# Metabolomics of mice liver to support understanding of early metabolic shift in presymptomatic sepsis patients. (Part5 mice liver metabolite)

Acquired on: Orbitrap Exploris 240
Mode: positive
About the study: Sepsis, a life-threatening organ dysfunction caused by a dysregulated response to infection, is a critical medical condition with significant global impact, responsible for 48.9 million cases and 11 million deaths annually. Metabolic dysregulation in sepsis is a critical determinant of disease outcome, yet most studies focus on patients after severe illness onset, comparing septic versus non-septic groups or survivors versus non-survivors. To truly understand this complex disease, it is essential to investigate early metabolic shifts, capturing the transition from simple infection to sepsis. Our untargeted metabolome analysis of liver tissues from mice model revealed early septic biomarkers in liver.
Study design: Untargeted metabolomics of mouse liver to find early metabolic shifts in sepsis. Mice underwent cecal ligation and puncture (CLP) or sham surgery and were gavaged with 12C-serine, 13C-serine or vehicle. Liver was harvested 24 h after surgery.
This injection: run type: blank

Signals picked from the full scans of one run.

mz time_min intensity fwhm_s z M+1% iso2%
104.963 0.11 3.6e5 17 - - -
191.972 0.11 3.3e5 62 - - -
263.889 0.11 2.2e5 56 - - -
278.888 0.11 1.0e5 8 - - -
103.979 0.11 7.7e4 25 - - -
281.899 0.11 7.7e4 56 - - -
308.936 0.11 7.0e4 15 - - -
148.973 0.11 6.3e4 8 - - -
149.972 0.11 5.5e4 15 - - -
145.967 0.11 5.4e4 17 - - -
144.983 0.11 5.3e4 16 - - -
145.954 0.11 4.8e4 23 - - -
122.974 0.11 4.7e4 26 - - -
296.899 0.11 4.6e4 8 - - -
262.877 0.11 4.6e4 14 - - -
100.932 0.11 4.0e4 13 - - -
266.911 0.11 3.9e4 8 - - -
149.985 0.11 3.3e4 16 - - -
161.096 0.11 2.9e4 75 - - -
151.969 0.11 2.9e4 11 - - -
280.888 0.11 2.8e4 4 - - -
167.972 0.11 2.7e4 31 - - -
85.048 0.11 1.9e4 37 - - -
281.912 0.13 8.1e4 20 - - -
181.987 0.13 5.4e4 22 - - -
177.993 0.13 3.6e4 12 - - -
158.974 0.13 2.7e4 18 - - -
115.075 0.13 2.2e4 42 - - -
391.284 0.13 2.1e4 58 - - -
163.964 0.13 2.0e4 51 - - -
131.950 0.14 3.2e4 19 - - -
205.086 0.14 2.1e4 61 - - -
297.242 0.15 2.5e4 59 - - -
129.139 0.15 2.3e4 16 - - -
99.964 0.16 4.7e4 25 - - -
294.920 0.16 4.3e4 61 - - -
81.053 0.16 2.3e4 43 - - -
136.076 0.16 2.2e4 77 - - -
75.100 0.16 2.1e4 43 - - -
114.063 0.16 1.9e4 72 - - -
